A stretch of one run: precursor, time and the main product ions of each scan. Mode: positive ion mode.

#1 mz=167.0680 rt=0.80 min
<peaks>
    167.0677|100.0
    120.0364|22.4
</peaks>

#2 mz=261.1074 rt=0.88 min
<peaks>
    261.1097|100.0
    227.1614|43.0
    256.8021|40.4
    172.0580|32.4
    245.0114|32.4
    167.1048|30.7
    203.1034|29.0
    101.0643|26.3
    160.0846|26.3
    209.1447|25.4
    99.0424|23.7
    243.1602|22.8
    99.0810|21.9
    207.1421|21.9
    227.1239|20.2
    143.1067|19.3
    187.0166|17.5
    225.1534|17.5
</peaks>

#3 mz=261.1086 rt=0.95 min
<peaks>
    261.1099|100.0
    227.1618|31.2
    199.0596|27.1
    228.1637|27.1
    215.0555|23.8
    109.1023|22.9
    209.1592|22.1
    233.0568|22.1
    242.1489|22.1
    225.1505|21.3
    181.0811|20.5
    199.1046|18.8
    207.1365|18.8
    154.0900|17.2
    210.1598|17.2
    121.0643|16.4
    144.0733|16.4
    200.1259|13.9
</peaks>

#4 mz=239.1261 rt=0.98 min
<peaks>
    163.0737|100.0
    105.0320|38.1
    221.1550|25.4
    230.1622|25.4
    134.0147|24.6
    196.0198|21.2
    221.9910|21.2
    223.1735|21.2
    221.0780|20.3
    214.0635|19.5
    192.0612|18.6
    167.0893|16.9
    164.0753|16.1
    239.1244|16.1
    223.1289|14.4
    224.2219|7.6
</peaks>

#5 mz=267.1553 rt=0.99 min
<peaks>
    267.1572|100.0
    119.0848|24.5
    155.0429|23.2
    164.1111|19.9
    251.1241|17.2
    121.0597|16.6
    115.0790|15.9
    229.1660|15.9
    209.0781|15.2
    213.1115|15.2
    175.1039|13.2
    210.1160|12.6
    223.1315|11.9
    231.1206|11.9
    248.2479|11.9
    264.9976|9.9
</peaks>

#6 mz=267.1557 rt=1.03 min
<peaks>
    267.1553|100.0
    224.9530|26.3
    221.0364|24.8
    261.0382|23.3
    156.1111|21.8
    203.0550|21.1
    123.0796|20.3
    202.9756|19.5
    113.0945|18.8
    95.0831|17.3
    207.1018|15.8
    109.0626|14.3
    249.1275|14.3
    249.1495|11.3
</peaks>

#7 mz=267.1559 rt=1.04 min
<peaks>
    267.1563|100.0
    208.0833|26.7
    151.1059|25.9
    213.1177|20.7
    167.1202|17.8
    231.1241|17.8
    220.0577|16.3
    222.0860|16.3
    255.0499|15.6
    249.1480|14.8
    251.0867|14.1
    141.0912|8.1
    205.0294|7.4
</peaks>

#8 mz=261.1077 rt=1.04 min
<peaks>
    261.1078|100.0
    141.0960|33.0
    213.0654|28.6
    227.1689|28.6
    170.1304|26.8
    207.1421|26.8
    179.1673|25.9
    179.0208|25.0
    219.9986|25.0
    183.0992|24.1
    145.0261|22.3
    243.1074|18.8
    107.0835|17.9
    117.0681|17.9
    227.1329|17.0
    160.9960|16.1
    181.0784|12.5
    130.0673|10.7
</peaks>

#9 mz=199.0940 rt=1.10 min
<peaks>
    199.0936|100.0
    181.0858|30.0
    123.0462|16.4
    163.0764|14.8
    180.1040|13.2
    99.0435|9.5
    181.0487|9.5
    111.0432|9.1
    183.1098|9.1
    139.0711|8.5
    150.0647|8.2
    182.0792|8.2
    153.0902|6.9
    121.0642|6.3
    171.0562|6.3
</peaks>

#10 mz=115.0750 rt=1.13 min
<peaks>
    115.0750|100.0
    97.0629|23.6
    98.9550|23.6
    86.0955|20.0
</peaks>

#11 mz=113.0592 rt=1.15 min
<peaks>
    113.0591|100.0
    113.0966|28.6
    113.0225|21.9
</peaks>

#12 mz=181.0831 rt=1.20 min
<peaks>
    181.0819|100.0
    177.9816|36.3
    151.0421|25.6
    159.9675|21.3
    163.0873|18.1
    155.0728|15.6
    156.0689|15.6
    105.0305|14.4
    140.9871|14.4
    163.9659|13.1
    111.0977|11.9
    150.9589|11.2
    131.9569|8.1
    160.8999|6.9
</peaks>

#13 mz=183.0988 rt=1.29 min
<peaks>
    183.0990|100.0
    159.9668|10.5
    167.0686|9.2
    127.0325|6.5
    166.0918|5.6
    95.0481|5.4
    155.1075|5.4
    149.0078|4.8
    165.0848|4.8
    178.9940|4.5
    85.0289|4.3
    125.0657|4.3
    137.0611|3.8
    177.9851|3.7
    131.9797|3.0
    145.9508|2.5
</peaks>

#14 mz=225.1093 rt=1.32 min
<peaks>
    225.1107|100.0
    209.1541|32.2
    153.1272|29.6
    179.0339|29.6
    109.1021|24.4
    127.0752|24.4
    201.8677|24.4
    207.1204|22.6
    189.0947|21.7
    191.1046|20.0
    181.0380|19.1
    191.1431|19.1
    143.0685|18.3
    165.0898|16.5
    209.1274|16.5
    114.0899|15.6
    131.9820|14.8
</peaks>

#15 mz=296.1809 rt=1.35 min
<peaks>
    183.0985|100.0
    296.1828|13.2
    97.0624|12.0
    279.1477|12.0
    95.0831|10.5
    175.1141|10.5
    185.0877|9.7
    101.0621|9.3
    125.0983|8.5
    241.1207|8.1
    184.1035|7.8
    137.0587|6.6
    259.7077|4.3
</peaks>

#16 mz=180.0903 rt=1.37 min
<peaks>
    161.0715|100.0
    162.0841|97.3
    162.1018|83.8
    117.0722|81.1
    118.0460|73.0
    144.1067|73.0
    133.0295|70.2
    175.9772|48.6
    180.0865|43.2
    171.0690|35.1
</peaks>

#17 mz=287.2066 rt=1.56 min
<peaks>
    287.2085|100.0
    182.1598|42.6
    184.1705|38.9
    143.1042|32.4
    130.1263|30.6
    102.0899|25.9
    182.1382|24.1
    264.0553|23.1
    268.0377|23.1
    269.2029|22.2
    228.1460|21.3
    263.0273|21.3
    275.1496|21.3
    229.0125|19.4
    237.1084|17.6
    251.7907|12.0
</peaks>

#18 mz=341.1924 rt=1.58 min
<peaks>
    183.0999|100.0
    181.0856|73.1
    182.0845|28.9
    163.0781|25.5
    110.0757|18.3
    105.0324|16.3
    282.0834|15.9
    223.1554|15.4
    162.0867|14.9
    339.1373|14.9
    289.1206|13.9
    160.9908|13.5
    163.0008|13.5
    182.9804|13.5
    267.9951|13.5
    331.1032|13.0
    253.1797|12.5
    184.1097|12.0
</peaks>

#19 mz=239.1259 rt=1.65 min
<peaks>
    163.0733|100.0
    164.0830|47.3
    105.0330|39.3
    123.0773|30.3
    221.0539|29.5
    223.0957|26.8
    207.0986|25.9
    153.0506|25.0
    181.0860|24.1
    220.8999|24.1
    114.0940|21.4
    143.1040|19.6
    141.0885|18.8
    203.0916|17.9
    235.0426|17.9
    178.1368|17.0
    182.0789|16.1
    222.1508|14.3
</peaks>

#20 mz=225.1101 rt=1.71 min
<peaks>
    225.1117|100.0
    147.1225|25.5
    181.0569|24.1
    127.0753|22.7
    109.1001|22.0
    191.0717|17.7
    151.0715|16.3
    151.1132|16.3
    96.0468|15.6
    169.0825|14.2
    189.0921|13.5
    189.1194|12.8
    214.9619|9.9
</peaks>

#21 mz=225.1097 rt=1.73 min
<peaks>
    225.1100|100.0
    183.0953|51.4
    127.0930|35.1
    171.1107|35.1
    189.1136|34.2
    153.0901|29.7
    123.0817|27.9
    208.1576|27.0
    167.1534|25.2
    209.1469|25.2
    105.0609|24.3
    107.0853|23.4
    165.9813|23.4
    169.0874|23.4
    209.1204|23.4
    209.0838|22.5
    93.0664|18.9
    207.0946|18.9
</peaks>

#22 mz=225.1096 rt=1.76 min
<peaks>
    225.1115|100.0
    167.0716|18.6
    212.1997|16.7
    123.0782|16.3
    127.1111|16.3
    111.0696|15.8
    111.0816|15.8
    121.0641|14.4
    185.1256|14.0
    105.0692|13.5
    147.0837|13.0
    109.0958|12.6
    159.9992|12.6
    139.0758|11.6
    209.1564|11.6
    181.0808|11.2
    183.1044|11.2
    111.0767|10.2
</peaks>

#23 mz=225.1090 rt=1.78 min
<peaks>
    225.1093|100.0
    109.1418|24.7
    180.0883|24.7
    112.0866|22.8
    139.1019|21.0
    209.0671|17.9
    165.0901|16.7
    207.1279|16.1
    91.0584|15.4
    149.1271|14.8
    151.0350|14.2
    191.1434|14.2
    209.1560|13.6
    133.0988|13.0
    171.1137|13.0
    207.1480|12.3
    149.0566|11.7
    189.1251|11.1
</peaks>

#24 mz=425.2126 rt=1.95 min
<peaks>
    223.0928|100.0
    225.1090|99.5
    291.0869|95.6
    139.0386|53.3
    292.0901|48.9
    165.0555|22.2
    123.0432|20.6
    227.1149|18.6
    293.0948|15.0
    140.0427|14.7
    273.0817|14.4
    169.0483|13.3
    179.0748|13.3
    226.1126|13.1
    224.0946|12.5
    207.0699|11.7
    227.0855|11.4
    151.0385|10.0
</peaks>

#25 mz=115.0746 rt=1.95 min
<peaks>
    115.0737|100.0
    104.9384|20.0
    97.0596|18.3
    96.0837|17.7
    78.9863|3.4
</peaks>

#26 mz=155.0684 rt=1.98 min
<peaks>
    155.0691|100.0
    109.0624|59.6
    137.0999|57.7
    93.0683|53.8
    119.0455|53.8
    137.0235|51.9
    127.0772|50.0
    94.0932|42.3
    139.0732|42.3
    124.0490|32.7
    99.0421|30.8
    108.0850|26.9
    98.0793|21.2
</peaks>

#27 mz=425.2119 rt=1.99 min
<peaks>
    291.0876|100.0
    223.0945|78.1
    225.1106|73.6
    139.0397|46.1
    292.0897|35.7
    224.0976|21.1
    165.0549|20.8
    227.0882|17.2
    123.0441|11.3
    207.0677|10.1
    226.1096|10.0
    259.0215|6.8
    147.0417|6.6
    177.0569|5.9
    165.0975|5.4
    232.7525|5.4
    291.2138|5.4
    124.0426|5.3
</peaks>

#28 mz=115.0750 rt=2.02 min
<peaks>
    115.0760|100.0
    96.1016|56.2
</peaks>

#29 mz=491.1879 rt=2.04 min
<peaks>
    291.0863|100.0
    139.0371|22.4
    161.9373|12.0
    315.0504|11.4
    101.0582|11.0
    242.0216|11.0
    253.1196|11.0
    123.0539|10.7
    149.0807|10.7
    257.0414|10.7
    193.0532|10.4
    255.1207|10.4
    152.0473|10.0
    281.1278|10.0
    292.1526|10.0
    213.0943|9.4
    318.0621|9.4
    254.1060|9.0
</peaks>

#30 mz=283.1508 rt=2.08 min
<peaks>
    283.1498|100.0
    265.1416|29.7
    181.1236|28.3
    85.0693|26.9
    231.1328|26.9
    264.1263|24.8
    167.0659|24.1
    161.0943|23.4
    191.0384|22.8
    171.1003|21.4
    247.1424|20.0
    140.0403|19.3
    181.0513|17.9
    225.1111|17.9
    281.2010|17.9
    115.0363|17.2
    225.0813|17.2
    240.0488|17.2
</peaks>

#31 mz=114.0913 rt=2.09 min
<peaks>
    114.0909|100.0
    113.0918|24.3
    113.8857|9.7
</peaks>

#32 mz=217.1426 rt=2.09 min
<peaks>
    199.0990|100.0
    183.0987|71.9
    172.1047|58.8
    200.1058|32.4
    111.0745|30.7
    201.1128|30.7
    217.1424|26.3
    184.1013|25.4
    137.1076|23.7
    138.1238|23.7
    153.1221|23.7
    97.0615|22.8
    113.0584|22.8
    200.1311|22.8
    157.0842|21.1
    198.1499|21.1
    117.0636|20.2
    139.0749|20.2
</peaks>

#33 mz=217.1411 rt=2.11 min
<peaks>
    183.1013|100.0
    199.0970|45.7
    113.0606|30.2
    201.1045|29.3
    135.0749|28.4
    181.0970|27.6
    157.0806|26.7
    189.0701|26.7
    147.0766|25.9
    143.0733|25.0
    199.1268|24.1
    198.1108|22.4
    157.1105|21.6
    173.0808|21.6
    109.0647|20.7
    139.0782|20.7
    177.1285|20.7
    129.0562|19.8
</peaks>

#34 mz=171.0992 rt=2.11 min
<peaks>
    171.0989|100.0
    125.0963|24.5
    110.0307|20.2
    126.0603|19.2
    111.0306|14.9
    155.1075|14.9
    95.0559|13.8
    109.1001|13.8
    152.0714|13.8
    153.0878|13.8
    110.9928|11.7
</peaks>

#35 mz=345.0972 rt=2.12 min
<peaks>
    165.0550|100.0
    193.0506|78.4
    147.0403|52.2
    327.0846|44.1
    124.0471|33.3
    193.1335|32.4
    317.1138|31.5
    343.2103|31.5
    175.0434|30.6
    180.0453|30.6
    242.0836|30.6
    166.1381|29.7
    195.1118|29.7
    290.1036|29.7
    315.8037|28.8
    105.0325|27.9
    143.1042|27.9
    171.0878|27.9
</peaks>

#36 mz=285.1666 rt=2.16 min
<peaks>
    285.1679|100.0
    225.0897|30.4
    253.0862|27.5
    101.0600|26.8
    99.0461|26.1
    216.9955|26.1
    226.0652|23.2
    251.1285|22.5
    186.1076|21.0
    127.0728|18.8
    163.0743|18.8
    283.1501|18.8
    153.1023|18.1
    239.0623|18.1
    269.1404|18.1
    97.0250|17.4
    141.0956|17.4
    266.1723|17.4
</peaks>

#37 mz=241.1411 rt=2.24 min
<peaks>
    241.1401|100.0
    149.0949|38.8
    159.1134|36.2
    197.0857|34.5
    167.0887|32.8
    94.0777|31.9
    125.0888|31.9
    127.0816|31.0
    151.1127|31.0
    205.0486|31.0
    123.0837|30.2
    195.0973|30.2
    225.1595|29.3
    213.0791|28.4
    85.0646|27.6
    182.0948|27.6
    223.0955|27.6
    101.0559|25.0
</peaks>

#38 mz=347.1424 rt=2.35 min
<peaks>
    211.0769|100.0
    185.0806|73.6
    311.1283|48.8
    312.1364|46.4
    253.0917|40.8
    269.1178|36.8
    197.0793|33.6
    99.9620|32.0
    275.1057|30.4
    263.1475|29.6
    267.0981|29.6
    273.1150|28.8
    329.0879|28.0
    293.1190|27.2
    125.0596|25.6
    153.0533|25.6
    199.1071|25.6
    237.1358|25.6
</peaks>

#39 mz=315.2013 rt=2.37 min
<peaks>
    315.2046|100.0
    149.0595|67.8
    141.0920|47.0
    281.1047|29.5
    175.1185|25.7
    181.0784|24.0
    270.0436|22.4
    130.0560|21.3
    240.1450|20.2
    267.1291|20.2
    149.0371|18.0
    222.0713|18.0
    128.1079|17.5
    150.0684|17.5
    194.1729|17.5
    194.1493|16.9
    209.1621|16.9
    253.0756|16.4
</peaks>

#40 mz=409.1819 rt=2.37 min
<peaks>
    409.1823|100.0
    278.1645|22.0
    251.1266|13.4
    192.0227|12.8
    207.1451|11.9
    179.0768|10.1
    177.0836|9.5
    115.1091|8.9
    165.1336|8.6
    239.0938|8.6
    250.1000|8.6
    101.0563|8.3
    201.1047|8.3
    276.1981|8.3
    369.1472|8.3
    235.0066|8.0
    205.0894|7.7
    267.1487|7.7
</peaks>

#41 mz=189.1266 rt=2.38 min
<peaks>
    189.1276|100.0
    173.1177|29.3
    153.0990|20.9
    147.1154|18.2
    107.0856|16.0
    130.1219|13.3
    133.0574|13.3
    119.0872|12.9
    145.1174|12.9
    147.0840|12.9
    93.0705|12.4
    98.0658|12.4
    125.0941|12.4
    149.0541|12.0
    98.1013|11.6
    160.1179|11.1
    171.0950|11.1
    113.0904|10.7
</peaks>

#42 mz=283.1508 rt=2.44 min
<peaks>
    283.1503|100.0
    265.1446|38.4
    211.0990|26.6
    267.1602|24.5
    266.1486|23.6
    281.1405|21.8
    179.0767|15.7
    256.0303|15.7
    177.0517|14.8
    213.1293|14.8
    86.0956|14.4
    137.0961|14.4
    188.1129|14.4
    196.1369|14.4
    197.1283|14.4
    207.1439|14.4
    210.1164|14.4
    249.1480|14.0
</peaks>

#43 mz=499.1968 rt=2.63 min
<peaks>
    271.0968|100.0
    137.0591|80.7
    273.1140|48.2
    267.1462|45.6
    183.0785|43.8
    499.2003|39.5
    283.1606|38.6
    251.1289|34.2
    497.2430|34.2
    127.0416|33.3
    181.0509|33.3
    326.1072|30.7
    100.0776|29.8
    287.0725|29.8
    225.0941|29.0
    253.1432|29.0
    272.1000|29.0
    129.0314|28.1
</peaks>

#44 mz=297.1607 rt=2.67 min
<peaks>
    279.1355|100.0
    213.0404|95.3
    135.0424|93.0
    251.1243|88.4
    123.0664|86.0
    229.1179|83.7
    134.0676|81.4
    212.0837|81.4
    199.0751|79.0
    254.1154|79.0
    156.1061|76.7
    145.0644|74.4
    173.0938|74.4
    180.0613|74.4
    199.1015|74.4
    209.0853|74.4
    239.2412|74.4
    186.0997|72.1
</peaks>

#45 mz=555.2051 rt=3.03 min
<peaks>
    181.0494|100.0
    343.1025|19.7
    199.0575|18.7
    291.1236|17.4
    167.0712|11.4
    325.0900|11.4
    321.1357|10.1
    267.1569|10.0
    199.0329|7.9
    292.1230|7.7
    295.1552|7.5
    182.0537|6.8
    293.1354|6.7
    285.1296|6.0
    213.1139|5.9
    553.2914|5.9
    292.0913|5.6
    174.0726|5.5
</peaks>

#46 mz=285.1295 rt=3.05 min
<peaks>
    285.1314|100.0
    269.1407|40.2
    107.0812|18.9
    191.1044|18.9
    179.1057|15.2
    267.1578|13.5
    193.1554|12.5
    207.1389|12.2
    267.1155|12.2
    183.0962|11.8
    144.8533|11.2
    125.0630|10.8
    267.1851|10.8
    270.1445|10.8
    283.1497|10.8
    109.0604|10.5
    228.0790|10.5
    249.1881|10.5
</peaks>

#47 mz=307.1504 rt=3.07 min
<peaks>
    307.1507|100.0
    235.1082|9.3
    263.1045|5.2
    209.1270|4.8
    95.0500|4.7
    162.0613|4.7
    244.1140|4.5
    138.0910|4.1
    139.0733|4.1
    275.0799|4.1
    115.0790|4.0
    289.1472|4.0
    97.0632|3.9
    186.0941|3.9
    305.1956|3.9
    269.9187|3.7
    252.1753|3.6
    135.0794|3.5
</peaks>

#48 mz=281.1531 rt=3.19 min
<peaks>
    109.0628|100.0
    147.0801|91.8
    187.1102|85.3
    81.0728|72.1
    260.0999|65.6
    133.0648|62.3
    265.1473|59.0
    249.1090|55.7
    133.0526|54.1
    141.0558|54.1
    153.0905|54.1
    91.0489|50.8
    134.0678|50.8
    197.0614|50.8
    268.0952|50.8
    183.1061|49.2
    265.1733|49.2
    127.0754|47.5
</peaks>

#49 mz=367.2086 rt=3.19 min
<peaks>
    367.2092|100.0
    365.1532|42.4
    181.0892|32.2
    365.1917|32.2
    165.0901|24.5
    179.1115|24.5
    161.0947|19.4
    195.1161|18.9
    365.2891|17.9
    201.0963|17.3
    351.2970|17.3
    123.0798|16.8
    199.0934|16.8
    351.2156|16.8
    101.0623|16.3
    196.1055|16.3
    250.1820|16.3
    162.1048|15.8
</peaks>

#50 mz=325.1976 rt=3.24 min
<peaks>
    325.1984|100.0
    307.1924|30.0
    219.1308|26.0
    225.1213|24.7
    323.1467|22.5
    181.0465|20.7
    305.1764|18.9
    306.0626|18.1
    107.0851|17.6
    157.1104|17.6
    109.0619|17.2
    159.0560|17.2
    131.0844|15.9
    306.2159|15.9
    123.0818|15.4
    308.2289|15.4
    151.0445|15.0
    169.1030|15.0
</peaks>

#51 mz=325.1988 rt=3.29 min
<peaks>
    325.1994|100.0
    181.0525|34.4
    114.0897|32.2
    309.2016|31.3
    127.1132|28.2
    163.1100|26.4
    309.1655|24.2
    209.1509|23.8
    167.1070|19.8
    105.0311|15.9
    145.0547|15.9
    159.1187|15.9
    261.1409|15.4
    91.0515|15.0
    97.0525|15.0
    140.0685|15.0
    159.1011|15.0
    237.0271|14.5
</peaks>

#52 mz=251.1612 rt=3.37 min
<peaks>
    251.1620|100.0
    235.1345|11.5
    138.1239|10.1
    229.0666|9.8
    242.1280|9.1
    191.1431|8.2
    138.0981|7.7
    121.0685|7.5
    157.1063|7.5
    173.0990|7.5
    217.1606|7.5
    235.0856|7.5
    173.1317|7.0
    217.0809|7.0
    235.1070|6.3
    107.0895|6.1
    151.0420|6.1
    160.0471|6.1
</peaks>

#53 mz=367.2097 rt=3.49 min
<peaks>
    367.2066|100.0
    365.1922|35.0
    349.2016|30.9
    211.1333|25.3
    251.1189|24.4
    249.1523|24.0
    331.1957|23.0
    163.0744|18.4
    233.1778|18.4
    175.1118|16.6
    331.2333|15.7
    98.9867|15.2
    125.0947|15.2
    125.0515|14.7
    250.1561|14.7
    253.1414|14.7
    349.1195|14.7
    149.0489|14.3
</peaks>

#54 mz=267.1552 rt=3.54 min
<peaks>
    267.1572|100.0
    249.1504|43.4
    99.0469|37.5
    251.1603|31.6
    131.0843|24.3
    265.1240|23.0
    125.0582|22.4
    189.1263|22.4
    191.1445|22.4
    250.1472|22.4
    149.0975|21.7
    171.1159|21.1
    208.1403|21.1
    95.0500|20.4
    127.0706|20.4
    139.1085|20.4
    249.1146|19.7
    122.0675|19.1
</peaks>

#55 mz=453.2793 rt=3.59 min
<peaks>
    453.2816|100.0
    451.2662|61.9
    281.1309|9.9
    251.1557|9.5
    434.2524|8.2
    435.2264|8.2
    198.0574|8.0
    251.1241|8.0
    435.2802|8.0
    296.1862|7.4
    327.1398|7.3
    101.0581|6.9
    179.0998|6.9
    365.1893|6.9
    241.1289|6.7
    81.0708|6.5
    147.0813|6.3
    175.1144|6.3
</peaks>

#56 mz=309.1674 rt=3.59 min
<peaks>
    309.1635|100.0
    291.1961|32.0
    273.1861|26.0
    169.0881|23.4
    291.1546|23.4
    177.1257|21.6
    251.1683|21.2
    211.1682|20.3
    293.2117|19.9
    165.1210|19.5
    292.1923|19.0
    227.1296|18.6
    93.0780|18.2
    275.2027|17.7
    127.0745|17.3
    161.0673|17.3
    235.1710|16.5
    289.1409|16.0
</peaks>

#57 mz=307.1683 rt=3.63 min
<peaks>
    131.0480|100.0
    273.1790|96.8
    107.0507|86.9
    173.0945|86.9
    159.0794|80.4
    143.1086|77.1
    209.1532|75.4
    83.0479|73.8
    145.1000|70.5
    109.0628|65.6
    121.0595|65.6
    123.0771|65.6
    169.0864|65.6
    181.0912|62.3
    207.1157|60.7
    237.0679|60.7
    291.1912|59.1
    137.0934|57.4
</peaks>

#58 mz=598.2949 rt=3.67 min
<peaks>
    184.0732|100.0
    598.2968|63.6
    185.0757|7.4
    375.1810|5.7
    217.0894|5.6
    167.0673|4.7
    227.1294|4.4
    595.3429|4.2
    347.1836|3.8
    293.0924|3.7
    596.2758|3.7
    373.2198|3.6
    272.1414|3.4
    281.1607|3.3
    339.1766|3.3
    147.0450|3.3
    387.1997|3.3
    410.2133|3.2
</peaks>

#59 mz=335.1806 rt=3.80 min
<peaks>
    335.1831|100.0
    220.1461|11.6
    137.0634|10.4
    148.0806|10.4
    149.0627|10.4
    127.1083|9.8
    138.1075|9.2
    165.1257|9.2
    305.0984|8.9
    313.0951|8.9
    156.0912|8.6
    170.0601|8.6
    101.0562|8.3
    109.0626|8.3
    195.0951|8.3
    320.2073|8.3
    321.1595|8.0
    333.2193|8.0
</peaks>

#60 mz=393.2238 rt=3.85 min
<peaks>
    393.2245|100.0
    391.2108|30.4
    377.2269|29.3
    281.1678|25.1
    375.1881|23.6
    391.2644|23.6
    101.0602|21.5
    123.0730|21.5
    317.2068|20.4
    198.0884|19.9
    211.1408|19.9
    234.1005|19.4
    184.0597|18.3
    95.0482|17.8
    144.0468|17.8
    279.1755|17.8
    283.2052|17.8
    374.2077|17.8
</peaks>

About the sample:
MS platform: maXis
Method: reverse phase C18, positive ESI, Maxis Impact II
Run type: blank
Project: Lululemon clothes study
Accession: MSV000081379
